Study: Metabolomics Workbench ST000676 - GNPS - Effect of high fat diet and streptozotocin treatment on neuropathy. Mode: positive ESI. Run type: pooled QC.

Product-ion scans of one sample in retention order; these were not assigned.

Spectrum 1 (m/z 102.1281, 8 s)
<Mz>60.0460 60.0824 102.1252</Mz>
<intensity>100 20 74</intensity>

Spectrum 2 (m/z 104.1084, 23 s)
<Mz>58.0668 59.0745 60.0821 104.1048</Mz>
<intensity>62 7 78 100</intensity>

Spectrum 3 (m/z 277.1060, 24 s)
<Mz>112.8956 136.9411 277.1047</Mz>
<intensity>100 6 47</intensity>

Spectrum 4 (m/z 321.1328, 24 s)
<Mz>98.9169 112.8955 114.8928 136.9410 138.9383 140.9362 186.8305 188.8286 220.9408 222.9398 222.9885 223.0276 236.9161 238.9150 244.7823 246.7838 303.0907 321.1310</Mz>
<intensity>1 7 4 3 15 7 1 1 6 3 10 1 1 5 1 4 1 100</intensity>

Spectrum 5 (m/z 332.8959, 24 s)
<Mz>136.9400 234.9174 332.8945</Mz>
<intensity>100 62 26</intensity>

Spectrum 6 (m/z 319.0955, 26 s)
<Mz>94.9305 122.9273 136.9405 138.9387 218.9442 220.9030 220.9426 234.9179 236.9154 274.9124 319.0970</Mz>
<intensity>1 2 39 59 16 2 30 4 18 2 100</intensity>

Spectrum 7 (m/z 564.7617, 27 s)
<Mz>112.8955 114.8911 136.9401 138.9384 218.9429 220.9414 234.9243 236.9077 251.0312 270.8269 284.7975 286.8018 286.9348 292.8774 294.8735 300.9466 302.9454 308.8459 310.8486 316.9188 318.9302 368.8629 382.9525 392.9007 398.9245 400.9247 466.7816 466.8053 466.8995 466.9723 467.1327 467.1608 480.9370 482.9308 504.8845 564.7610</Mz>
<intensity>32 18 37 21 29 12 22 12 11 32 11 21 17 41 33 27 32 12 20 31 17 35 12 18 11 14 70 20 19 21 18 12 12 17 13 100</intensity>

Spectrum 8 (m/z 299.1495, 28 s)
<Mz>57.0390 57.0723 69.0351 83.0497 85.0295 91.0564 103.0369 105.0678 107.0870 108.0902 108.1035 111.0441 111.0561 116.8901 119.0865 129.0526 130.9386 133.0662 134.0687 135.0802 136.0832 136.9367 145.1006 147.0645 151.0280 153.0114 165.0761 175.0637 187.0011 222.9841 225.0056 243.0602 264.1285 281.1299 281.2231 282.1422</Mz>
<intensity>2 3 25 9 9 9 5 5 35 5 2 15 2 2 8 44 22 9 3 100 26 4 3 32 3 3 47 2 27 3 5 8 5 6 6 61</intensity>

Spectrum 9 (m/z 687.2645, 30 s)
<Mz>300.9456 409.1624 425.1351 426.1393 427.1384 437.1990 627.0689 687.2618</Mz>
<intensity>1 12 11 1 1 1 1 100</intensity>

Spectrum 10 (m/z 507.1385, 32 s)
<Mz>409.1598 425.1375 507.1401</Mz>
<intensity>5 100 10</intensity>

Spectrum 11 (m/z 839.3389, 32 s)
<Mz>425.1371 453.1682 839.3427</Mz>
<intensity>48 100 14</intensity>

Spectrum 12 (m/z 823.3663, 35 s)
<Mz>409.1612 437.1935 453.1696 823.3651</Mz>
<intensity>25 100 3 36</intensity>

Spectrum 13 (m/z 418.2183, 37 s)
<Mz>91.0554 107.0875 108.0892 111.0432 117.0638 119.0858 120.0880 121.0911 122.0953 129.0510 135.0795 136.0831 137.0872 183.1112 187.1109 201.1109 267.1294 283.1485 284.1512 298.1270 302.1174 311.1432 329.1508 383.2195 383.2787 401.2115 401.2518 401.3104 418.2206</Mz>
<intensity>1 1 1 1 1 33 31 9 2 1 4 3 1 1 1 3 2 1 1 1 1 1 1 1 1 11 1 2 100</intensity>

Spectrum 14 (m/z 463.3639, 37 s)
<Mz>88.1126 376.2630 418.2176 446.2230 463.3641</Mz>
<intensity>17 3 1 1 100</intensity>

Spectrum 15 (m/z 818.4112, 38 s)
<Mz>119.0853 135.0807 281.1371 387.1800 404.2052 415.2116 432.2376 818.4111</Mz>
<intensity>10 2 5 28 15 100 50 32</intensity>

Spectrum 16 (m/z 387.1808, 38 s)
<Mz>77.0387 79.0544 93.0704 105.0697 119.0476 119.0856 121.0644 129.0528 133.0657 147.0637 175.0146 219.1389 227.0443 231.0786 267.1232 275.0676 281.1001 331.1298 369.1743 369.2096</Mz>
<intensity>2 3 3 100 4 2 17 2 3 5 30 2 3 5 9 8 5 95 4 2</intensity>

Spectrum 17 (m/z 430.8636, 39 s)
<Mz>105.0684 107.0888 119.0847 120.0896 129.0541 133.0639 135.0780 151.0746 279.1236 280.1221 281.1328 297.1328 328.1411 395.1822 396.1807 413.1787 413.1975 414.1960 415.2152</Mz>
<intensity>4 3 11 3 2 86 5 6 24 7 3 100 2 3 5 3 9 5 18</intensity>

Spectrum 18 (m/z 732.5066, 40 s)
<Mz>318.3001 453.1656 454.1710 732.5154</Mz>
<intensity>100 10 13 9</intensity>

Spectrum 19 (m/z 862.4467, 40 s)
<Mz>119.0843 133.0627 135.0798 279.1170 281.1367 297.1336 398.2489 415.2118 430.2200 431.2023 432.2384 448.2294 454.1787 862.4389</Mz>
<intensity>8 4 2 2 5 18 5 100 2 21 45 14 2 42</intensity>

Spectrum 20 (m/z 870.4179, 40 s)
<Mz>453.1678 454.1718 455.1690 456.1717</Mz>
<intensity>21 42 100 79</intensity>

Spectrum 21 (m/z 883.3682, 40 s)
<Mz>437.1903 453.1657 455.1634 468.1868 469.1728 469.2146</Mz>
<intensity>44 100 5 4 33 49</intensity>

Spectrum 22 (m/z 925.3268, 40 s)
<Mz>437.1942 453.1674 511.1233 511.2188 925.3292</Mz>
<intensity>10 100 89 3 70</intensity>

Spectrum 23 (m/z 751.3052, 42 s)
<Mz>337.1024 337.1929 437.1924 453.1656 751.3149</Mz>
<intensity>9 3 100 14 19</intensity>

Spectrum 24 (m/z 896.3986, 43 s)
<Mz>331.1317 387.1999 415.2131 432.2376 433.1538 437.1944 453.1684 454.1732 455.1583 465.1806 481.1653 482.1969 896.4025</Mz>
<intensity>2 3 23 13 5 2 21 19 2 100 34 66 58</intensity>

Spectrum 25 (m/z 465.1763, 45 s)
<Mz>117.0086 119.0871 135.1210 147.0187 149.0971 150.0980 165.0352 175.0155 181.0280 191.1763 192.1816 227.0424 231.0780 239.1500 240.1540 241.0660 275.0645 321.0288 331.1276 347.0719 354.1938 369.1805 377.0896 377.1140 387.1942 391.1132 392.1162 392.1433 402.2377 409.1158 416.2193 433.1560 447.1628 447.2182 448.2068 465.1796</Mz>
<intensity>1 2 1 1 2 1 1 4 1 1 1 1 1 2 2 1 1 2 18 1 2 2 7 1 14 1 2 1 1 7 7 20 2 1 32 100</intensity>

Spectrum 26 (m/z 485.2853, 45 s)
<Mz>71.0619 283.1688 284.1811 425.1354 468.1876 468.3658 483.7639 485.2801</Mz>
<intensity>13 1 1 1 1 1 1 100</intensity>

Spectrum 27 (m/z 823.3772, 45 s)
<Mz>409.1723 437.1938 453.1683 455.1684 823.3797</Mz>
<intensity>12 100 2 2 42</intensity>

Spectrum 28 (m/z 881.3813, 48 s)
<Mz>453.1686 467.1831 881.3867</Mz>
<intensity>28 100 27</intensity>

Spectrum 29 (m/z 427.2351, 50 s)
<Mz>58.8880 59.0625 119.0861 131.0862 177.1107 230.2481 284.1783 293.1655 410.3188 410.3442 427.2356</Mz>
<intensity>1 24 1 1 1 2 2 1 7 1 100</intensity>

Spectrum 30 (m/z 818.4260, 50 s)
<Mz>119.0855 135.0810 251.1287 252.1327 253.1345 281.1372 331.1239 385.2061 386.2038 387.1932 402.2318 403.2353 404.2199 415.2130 416.2153 417.2112 417.2291 432.2406 433.2420 434.2399 633.5686 633.5981 765.3504 801.3599 801.4176 818.4373</Mz>
<intensity>7 4 7 4 2 5 11 3 6 100 3 3 33 51 11 2 3 18 4 4 3 4 4 2 12 71</intensity>

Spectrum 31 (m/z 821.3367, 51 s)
<Mz>407.1424 407.1828 435.1664 437.1951 453.1681</Mz>
<intensity>10 61 4 82 100</intensity>

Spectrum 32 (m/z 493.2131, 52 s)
<Mz>165.0316 175.0156 275.0654 321.0305 331.1296 339.0400 351.1304 369.1834 377.0898 387.1965 395.1008 433.1545 451.1648 493.2139</Mz>
<intensity>3 5 4 6 28 4 2 4 14 10 28 18 100 86</intensity>

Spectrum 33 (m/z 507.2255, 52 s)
<Mz>111.0880 111.0976 175.0166 230.2473 300.2745 300.2896 313.1191 321.0288 331.1325 365.1419 377.0878 377.1007 387.1896 395.1048 425.1436 433.1517 433.1781 447.2159 451.1665 507.2281</Mz>
<intensity>3 2 6 3 2 3 3 3 17 5 2 4 9 22 3 6 2 3 100 19</intensity>

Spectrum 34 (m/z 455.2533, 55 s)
<Mz>59.0625 453.7312 455.2542</Mz>
<intensity>36 2 100</intensity>

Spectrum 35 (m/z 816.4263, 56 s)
<Mz>119.0848 133.0630 135.0793 251.1270 281.1390 367.1920 385.1991 397.1936 402.2258 402.3164 415.2102 419.1758 419.2021 420.1843 432.2375 439.2541 474.2628 631.5540 816.4323</Mz>
<intensity>12 15 3 60 10 3 48 3 30 2 100 3 3 4 34 3 2 2 56</intensity>

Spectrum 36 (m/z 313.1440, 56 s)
<Mz>65.0408 91.0555 121.0292 149.0223 205.0879 215.1358 239.0774 281.2112 295.2219 296.2245 313.1428</Mz>
<intensity>2 72 3 100 24 3 4 2 2 3 42</intensity>

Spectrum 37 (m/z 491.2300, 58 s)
<Mz>59.0625 119.0884 280.1282 388.1787 409.1896 414.2071 429.1534 456.2535 473.3097 474.2237 474.2590 474.3434 491.2342</Mz>
<intensity>13 1 2 2 3 2 2 4 1 6 1 1 100</intensity>

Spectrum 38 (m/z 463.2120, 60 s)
<Mz>59.0615 88.1107 227.0243 257.0354 314.8788 342.0111 359.1862 381.0949 381.1189 403.2015 418.1993 422.1794 433.1934 433.2095 446.2275 463.2075</Mz>
<intensity>12 3 4 2 2 2 2 4 1 2 1 11 7 5 5 100</intensity>

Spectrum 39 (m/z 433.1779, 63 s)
<Mz>119.0850 120.0887 133.0636 134.0697 135.0803 136.0840 281.1416 282.1444 351.1072 415.2031 416.2152</Mz>
<intensity>31 16 2 3 12 7 5 7 3 3 100</intensity>

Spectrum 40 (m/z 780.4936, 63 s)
<Mz>274.2753 275.2787 605.5525 658.0959 780.4950</Mz>
<intensity>100 7 8 3 35</intensity>
